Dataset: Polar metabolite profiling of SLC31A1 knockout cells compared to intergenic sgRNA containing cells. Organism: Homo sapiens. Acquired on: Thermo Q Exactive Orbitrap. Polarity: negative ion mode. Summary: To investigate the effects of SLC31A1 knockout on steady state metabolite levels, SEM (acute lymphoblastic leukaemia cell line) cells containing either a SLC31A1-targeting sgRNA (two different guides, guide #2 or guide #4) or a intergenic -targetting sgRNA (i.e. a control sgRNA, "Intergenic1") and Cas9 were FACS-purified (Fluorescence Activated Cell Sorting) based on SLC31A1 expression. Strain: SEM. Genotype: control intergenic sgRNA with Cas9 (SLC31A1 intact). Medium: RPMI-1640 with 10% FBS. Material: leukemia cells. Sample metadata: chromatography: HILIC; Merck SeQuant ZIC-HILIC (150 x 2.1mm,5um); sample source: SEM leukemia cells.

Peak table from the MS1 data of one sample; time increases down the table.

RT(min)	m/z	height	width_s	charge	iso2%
8.12	436.078	3.0e5	9	-	-
8.12	466.101	2.2e5	10	-	-
8.12	401.040	2.0e5	9	-	-
8.12	421.079	1.9e5	20	-	-
8.12	395.064	1.9e5	5	-	-
8.14	281.057	1.4e6	9	-	-
8.14	113.024	9.4e5	18	-	-
8.14	393.084	8.7e5	13	-	-
8.14	391.000	8.5e5	9	-	-
8.14	239.003	7.0e5	10	-	-
8.14	292.075	5.4e5	17	-	-
8.14	295.013	4.4e5	9	-	-
8.14	302.052	4.2e5	16	-	-
8.14	261.072	3.5e5	8	-	-
8.14	357.030	3.1e5	8	-	-
8.14	127.040	2.8e5	25	-	-
8.14	378.048	2.4e5	7	-	-
8.14	521.094	2.4e5	8	-	-
8.14	243.062	2.2e5	8	-	-
8.14	259.977	1.8e5	9	-	-
8.16	224.020	5.3e5	10	-	-
8.16	465.069	4.9e5	9	-	-
8.16	279.069	4.6e5	8	-	-
8.16	376.050	3.6e5	8	-	-
8.16	514.050	3.0e5	7	-	-
8.16	332.043	2.9e5	8	-	-
8.16	232.051	2.5e5	9	-	-
8.16	385.025	1.7e5	6	-	-
8.18	117.019	1.6e6	11	-	-
8.18	235.046	1.6e6	14	1	-
8.18	153.019	6.7e5	25	-	-
8.18	432.106	5.5e5	6	-	-
8.18	155.018	4.3e5	20	-	-
8.18	315.064	2.9e5	8	-	-
8.18	330.083	2.3e5	9	-	-
8.18	363.038	1.8e5	8	-	-
8.20	307.066	9.9e5	5	-	-
8.20	183.030	7.1e5	16	-	-
8.20	344.078	6.9e5	9	-	-
8.20	328.013	4.1e5	8	-	-
8.20	203.037	3.9e5	17	-	-
8.20	349.014	3.5e5	8	-	-
8.20	305.024	3.0e5	9	-	-
8.20	429.034	2.5e5	8	-	-
8.20	279.073	2.5e5	9	-	-
8.20	424.121	2.2e5	6	-	-
8.20	91.022	2.1e5	11	-	-
8.20	495.079	1.9e5	7	-	-
8.22	270.062	3.4e5	25	-	-
8.22	277.043	2.9e5	7	-	-
8.22	180.030	2.8e5	13	-	-
8.22	164.038	2.5e5	7	-	-
8.22	164.989	2.1e5	7	-	-
8.24	372.073	8.5e5	6	-	-
8.24	82.030	8.2e5	31	-	-
8.24	411.096	5.4e5	7	-	-
8.24	311.008	4.2e5	14	-	-
8.24	365.053	3.7e5	14	-	-
8.24	236.078	3.4e5	22	-	-
8.24	220.179	3.2e5	29	-	-
8.24	85.009	2.5e5	8	-	-
8.24	266.998	2.3e5	8	-	-
8.26	153.031	2.0e6	29	-	-
8.26	219.051	1.9e6	13	-	-
8.26	403.111	8.7e5	7	-	-
8.26	375.085	5.8e5	8	-	-
8.26	183.041	4.4e5	8	-	-
8.26	121.041	4.4e5	10	-	-
8.26	143.108	3.4e5	30	-	-
8.27	291.053	2.4e6	8	-	-
8.27	446.990	2.3e6	9	1	-
8.27	109.041	1.3e6	11	-	-
8.27	157.062	1.2e6	8	-	-
8.27	353.053	6.2e5	8	-	-
8.27	290.056	4.9e5	9	-	-
8.27	81.046	4.5e5	26	-	-
8.27	553.060	3.5e5	6	-	-
8.27	435.058	2.5e5	10	-	-
8.29	162.971	1.2e6	6	-	-
8.29	293.068	1.0e6	9	-	-
8.29	387.066	8.2e5	8	-	-
8.29	322.078	4.4e5	7	-	-
8.29	374.112	3.2e5	6	-	-
8.31	349.039	1.9e6	13	-	-
8.31	262.062	8.1e5	17	-	-
8.31	449.006	6.4e5	6	-	-
8.31	202.036	5.9e5	28	-	-
8.33	163.038	4.8e5	5	-	-
8.35	338.077	2.2e6	10	-	-
8.35	394.009	5.2e5	7	-	-
8.37	517.049	2.0e6	8	-	-
8.37	355.034	9.4e5	6	-	-
8.37	367.100	5.9e5	9	-	-
8.37	101.003	5.6e5	8	-	-
8.39	72.993	1.3e6	13	-	-
8.39	212.056	9.9e5	9	-	-
8.39	421.011	6.0e5	9	-	-
8.41	331.088	1.9e6	8	-	-
8.41	291.036	1.4e6	10	-	-
8.41	351.055	1.3e6	10	-	-
8.41	83.014	1.0e6	8	-	-
8.41	88.988	4.0e5	11	-	-
8.43	301.078	1.4e6	9	-	-
8.43	165.098	1.3e6	14	-	-
8.43	99.008	1.2e6	13	-	-
8.43	279.180	7.8e5	11	-	-
8.45	87.009	2.4e6	14	-	-
8.45	176.986	1.5e6	9	-	-
8.45	185.009	1.1e6	21	-	-
8.47	115.003	5.3e5	21	-	-
8.48	101.004	1.4e6	11	-	-
8.48	229.976	1.2e6	15	-	-
8.48	277.056	1.1e6	52	-	-
8.48	76.012	6.4e5	8	-	-
8.50	279.176	1.1e6	11	-	-
8.52	118.015	1.5e6	9	-	-
8.52	320.998	1.3e6	8	-	-
8.52	178.992	9.5e5	94	-	-
8.52	364.991	7.4e5	7	-	-
8.54	262.037	6.5e5	8	-	-
8.54	285.025	4.9e5	8	-	-
8.54	397.964	4.1e5	47	-	-
8.56	197.808	1.1e6	5	-	-
8.56	195.811	9.3e5	5	-	-
8.56	152.996	4.8e5	11	-	-
8.56	299.041	4.0e5	16	-	-
8.56	247.026	2.0e5	10	-	-
8.58	249.025	5.6e5	14	-	-
8.60	244.046	1.7e6	14	-	-
8.60	213.982	1.6e6	129	-	-
8.60	192.051	1.2e6	10	-	-
8.60	217.083	1.0e6	13	-	-
8.60	351.093	7.2e5	15	-	-
8.60	177.040	4.8e5	16	-	-
8.60	212.056	4.3e5	15	-	-
8.60	211.025	4.2e5	17	-	-
8.60	465.105	3.2e5	7	-	-
8.60	218.067	3.1e5	20	-	-
8.60	119.035	2.6e5	14	-	-
8.62	207.051	2.5e6	21	1	-
8.62	277.037	8.3e5	14	-	-
8.62	205.035	4.8e5	11	-	-
8.62	110.025	4.7e5	18	-	-
8.62	179.056	3.6e5	7	-	-
8.62	304.048	3.3e5	18	-	-
8.62	269.030	2.8e5	14	-	-
8.62	300.073	2.4e5	17	-	-
8.64	248.046	1.6e6	16	-	-
8.64	202.036	1.2e6	18	-	-
8.64	331.067	1.0e6	11	-	-
8.64	222.062	8.5e5	10	-	-
8.64	139.040	6.0e5	7	-	-
8.64	160.842	5.8e5	13	-	-
8.64	232.046	4.5e5	10	-	-
8.64	308.981	4.1e5	40	-	-
8.64	259.984	3.9e5	31	-	-
8.64	446.990	3.3e5	15	-	-
8.64	88.988	3.2e5	135	-	-
8.64	363.074	2.4e5	17	-	-
8.64	258.062	2.3e5	28	-	-
8.64	228.051	2.2e5	20	-	-
8.64	166.014	2.0e5	21	-	-
8.64	108.004	2.0e5	6	-	-
8.64	220.179	1.7e5	6	-	-
8.66	184.025	2.4e6	15	1	-
8.66	98.967	2.1e6	16	-	-
8.66	145.014	2.0e6	29	-	-
8.66	307.066	1.8e6	11	-	-
8.66	309.082	1.6e6	11	-	-
8.66	357.068	1.3e6	10	-	-
8.66	259.046	1.2e6	14	-	-
8.66	321.046	1.2e6	28	-	-
8.66	71.014	1.0e6	7	-	-
8.66	169.992	9.5e5	32	-	-
8.66	385.063	9.2e5	8	-	-
8.66	161.026	8.0e5	17	-	-
8.66	229.035	7.7e5	13	-	-
8.66	249.061	6.7e5	22	-	-
8.66	198.041	4.6e5	16	-	-
8.66	168.984	4.3e5	140	-	-
8.66	270.062	4.2e5	16	-	-
8.66	397.008	3.7e5	15	-	-
8.66	173.009	3.5e5	11	-	-
8.66	393.079	3.0e5	9	-	-
8.66	290.051	2.9e5	16	-	-
8.66	219.032	2.9e5	10	-	-
8.66	391.068	2.7e5	21	-	-
8.66	494.067	2.5e5	9	-	-
8.66	226.036	2.5e5	14	-	-
8.66	315.072	2.4e5	11	-	-
8.68	586.993	2.2e6	10	1	-
8.68	217.035	1.9e6	14	-	-
8.68	369.013	1.4e6	15	-	-
8.68	183.007	1.4e6	11	-	-
8.68	219.051	1.3e6	14	-	-
8.68	393.048	1.2e6	8	-	-
8.68	189.052	9.0e5	14	-	-
8.68	422.004	6.7e5	10	-	-
8.68	111.009	6.4e5	21	-	-
8.68	185.004	5.7e5	8	-	-
8.68	134.865	4.8e5	18	-	-
8.68	73.029	4.4e5	10	-	-
8.68	483.062	4.2e5	6	-	-
8.68	399.078	3.9e5	9	-	-
8.68	291.053	3.4e5	13	-	-
8.68	260.992	3.3e5	38	-	-
8.68	216.051	3.3e5	25	-	-
8.68	276.073	3.1e5	14	-	-
8.68	406.993	2.8e5	8	-	-
8.68	288.073	2.7e5	11	-	-
8.68	92.928	2.3e5	7	-	-
8.68	83.762	2.0e5	6	-	-
8.68	230.067	1.9e5	21	-	-
8.68	273.062	1.9e5	18	-	-
8.70	291.036	1.6e6	11	-	-
8.70	214.036	1.1e6	13	-	-
8.70	170.046	6.9e5	14	-	-
8.70	304.036	6.9e5	10	-	-
8.70	83.014	6.0e5	11	-	-
8.70	273.042	5.8e5	8	-	-
8.70	427.073	5.6e5	9	-	-
8.70	333.083	5.0e5	24	-	-
8.70	210.041	4.1e5	13	-	-
8.70	276.987	4.1e5	37	-	-
8.70	140.035	3.9e5	17	-	-
8.70	790.942	3.4e5	14	-	-
8.70	249.049	2.7e5	11	-	-
8.70	378.073	2.7e5	16	-	-
8.70	175.025	2.6e5	24	-	-
8.70	160.029	2.5e5	11	-	-
8.70	84.009	2.2e5	17	-	-
8.70	387.056	2.0e5	8	-	-
8.70	273.025	1.9e5	10	-	-
8.70	245.971	1.7e5	8	-	-
8.71	71.014	1.0e6	20	-	-
8.71	379.070	9.7e5	16	-	-
8.71	435.059	7.5e5	10	-	-
8.71	485.078	6.9e5	13	1	-
8.71	236.078	6.6e5	20	-	-
8.71	425.003	4.4e5	8	-	-
8.71	405.029	4.1e5	9	-	-
8.71	502.980	3.9e5	8	-	-
8.71	281.030	3.6e5	18	-	-
8.71	202.055	2.8e5	13	-	-
8.71	159.030	2.6e5	16	-	-
8.71	298.057	2.3e5	17	-	-
8.71	204.051	2.2e5	21	-	-
8.73	245.030	1.9e6	13	-	-
8.73	160.025	1.1e6	23	-	-
8.73	493.064	9.0e5	14	-	-
8.73	134.895	9.0e5	16	-	-
8.73	429.089	7.7e5	14	-	-
8.73	213.040	6.9e5	15	-	-
8.73	420.059	6.0e5	5	-	-
8.73	320.071	5.6e5	13	-	-
8.73	390.104	4.3e5	20	-	-
8.73	392.051	4.2e5	8	-	-
8.73	72.993	3.6e5	15	-	-
8.73	137.024	3.2e5	21	-	-
8.73	285.073	3.0e5	7	-	-
8.73	338.052	2.8e5	11	-	-
8.73	294.993	2.8e5	11	-	-
8.73	306.083	2.6e5	14	-	-
8.73	156.030	2.4e5	15	-	-
8.73	319.048	2.3e5	7	-	-
8.73	240.051	1.8e5	20	-	-
8.73	169.051	1.8e5	13	-	-
8.75	199.025	2.4e6	18	1	-
8.75	138.020	2.3e6	40	-	-
8.75	132.868	8.0e5	20	-	-
8.75	407.064	7.6e5	22	-	-
8.75	239.004	5.3e5	22	-	-
8.75	182.046	5.2e5	21	-	-
8.77	220.046	1.4e6	15	-	-
8.77	124.040	4.6e5	16	-	-
8.77	313.057	2.3e5	9	-	-
8.77	337.077	2.3e5	18	-	-
8.79	87.009	9.2e5	9	-	-
8.79	155.035	9.0e5	14	-	-
8.79	264.072	8.8e5	20	-	-
8.79	563.047	5.4e5	9	-	-
8.79	153.019	5.3e5	16	-	-
8.79	345.046	4.2e5	16	-	-
8.79	122.025	3.7e5	9	-	-
8.79	138.986	3.5e5	125	-	-
8.79	322.078	3.3e5	18	-	-
8.79	492.067	2.9e5	15	-	-
8.79	241.035	2.1e5	10	-	-
8.79	418.995	1.7e5	8	-	-
8.81	166.054	6.2e5	30	-	-
8.81	312.053	6.0e5	11	-	-
8.81	423.078	4.9e5	13	-	-
8.81	431.064	4.1e5	11	-	-
8.81	141.019	3.8e5	23	-	-
8.81	123.056	2.0e5	7	-	-
8.83	419.064	2.0e6	14	-	-
8.83	364.069	7.2e5	11	-	-
8.83	465.069	5.8e5	22	-	-
8.83	436.078	4.9e5	11	-	-
8.83	375.074	4.8e5	11	-	-
8.83	248.077	2.9e5	16	-	-
8.83	221.030	2.7e5	13	-	-
8.83	457.083	2.3e5	10	-	-
8.83	587.110	1.7e5	5	-	-
8.85	437.074	1.7e6	24	1	-
8.85	118.051	1.0e6	9	-	-
8.85	351.074	9.5e5	8	-	-
8.85	280.028	9.0e5	15	-	-
8.85	257.981	8.9e5	15	-	-
8.85	146.046	2.9e5	13	-	-
8.85	193.008	2.1e5	10	-	-
8.87	373.014	7.8e5	18	-	-
8.87	154.062	7.7e5	9	-	-
8.87	295.885	6.9e5	13	-	-
8.87	188.057	6.5e5	11	-	-
8.87	363.093	5.5e5	20	-	-
8.87	183.030	5.3e5	17	-	-
8.87	409.079	5.0e5	17	-	-
8.87	242.080	4.2e5	11	-	-
8.87	101.004	2.7e5	23	-	-
8.87	493.100	2.1e5	8	-	-
8.87	395.063	1.9e5	11	-	-
8.87	224.020	1.9e5	8	-	-
8.87	176.056	1.8e5	11	-	-
8.89	163.073	1.6e6	10	-	-
8.89	161.009	1.3e6	20	-	-
8.89	318.096	9.7e5	9	-	-
8.89	123.061	6.9e5	8	-	-
8.89	418.067	6.1e5	13	-	-
8.89	197.996	4.1e5	9	-	-
8.89	308.099	3.9e5	13	-	-
8.89	393.001	3.4e5	13	-	-
8.89	197.994	3.2e5	9	-	-
8.89	439.148	3.0e5	9	-	-
8.89	135.056	2.8e5	20	-	-
8.89	172.025	2.7e5	16	-	-
8.89	323.043	2.6e5	10	-	-
8.89	382.088	2.4e5	8	-	-
8.89	401.094	2.3e5	8	-	-
8.89	405.084	2.2e5	11	-	-
8.91	231.062	2.0e6	11	1	9
8.91	171.006	1.9e6	10	-	-
8.91	397.079	7.2e5	16	-	-
8.91	131.035	7.1e5	13	-	-
8.91	197.022	5.9e5	9	-	-
8.91	293.068	4.6e5	15	-	-
8.91	327.029	4.5e5	14	-	-
8.91	197.977	4.3e5	14	-	-
8.91	195.030	3.4e5	15	-	-
8.91	420.067	3.3e5	15	-	-
8.91	394.080	3.3e5	11	-	-
8.91	125.995	3.0e5	6	-	-
8.91	221.067	2.6e5	10	-	-
8.91	135.039	2.5e5	8	-	-
8.91	139.051	2.0e5	7	-	-
8.91	392.133	2.0e5	7	-	-
8.91	393.084	1.7e5	6	-	-
8.92	223.046	1.6e6	16	-	-
8.92	152.035	1.3e6	10	-	-
8.92	329.073	1.2e6	17	-	-
8.92	252.034	5.8e5	17	-	-
8.92	439.109	3.6e5	15	-	-
8.92	743.048	2.1e5	7	-	-
8.92	123.902	2.0e5	6	-	-
8.92	396.084	2.0e5	6	-	-
8.92	226.049	2.0e5	5	-	-
8.94	336.062	2.3e6	25	-	-
8.94	234.062	1.9e6	10	-	-
8.94	411.095	1.5e6	11	-	-
8.94	332.076	1.3e6	29	-	-
8.94	256.095	8.5e5	9	-	-
8.94	391.088	6.2e5	18	-	-
8.94	353.054	5.0e5	14	-	-
8.94	108.045	4.7e5	6	-	-
8.94	333.068	4.1e5	30	-	-
8.94	426.954	2.9e5	7	-	-
8.94	220.179	2.5e5	16	-	-
8.94	283.046	2.0e5	15	-	-
8.96	325.023	6.7e5	10	-	-
8.96	664.119	5.4e5	10	-	-
8.96	298.039	3.2e5	11	-	-
8.96	125.007	2.6e5	14	-	-
8.96	129.056	2.2e5	7	-	-
8.98	369.085	1.2e6	9	-	-
8.98	165.028	1.1e6	9	-	-
8.98	422.143	5.6e5	11	-	-
8.98	84.770	5.2e5	13	-	-
8.98	101.004	4.5e5	11	-	-
8.98	301.078	4.0e5	13	-	-
8.98	421.011	3.8e5	15	-	-
8.98	368.088	3.1e5	8	-	-
8.98	339.247	3.1e5	8	-	-
8.98	72.993	2.6e5	8	-	-
9.00	343.034	1.8e6	18	1	-
9.00	357.067	6.1e5	15	-	-
9.00	703.102	4.0e5	11	-	-
9.00	431.104	3.5e5	8	-	-
9.00	321.093	2.3e5	21	-	-
9.00	403.109	2.2e5	16	-	-
9.02	272.089	1.6e6	37	1	-
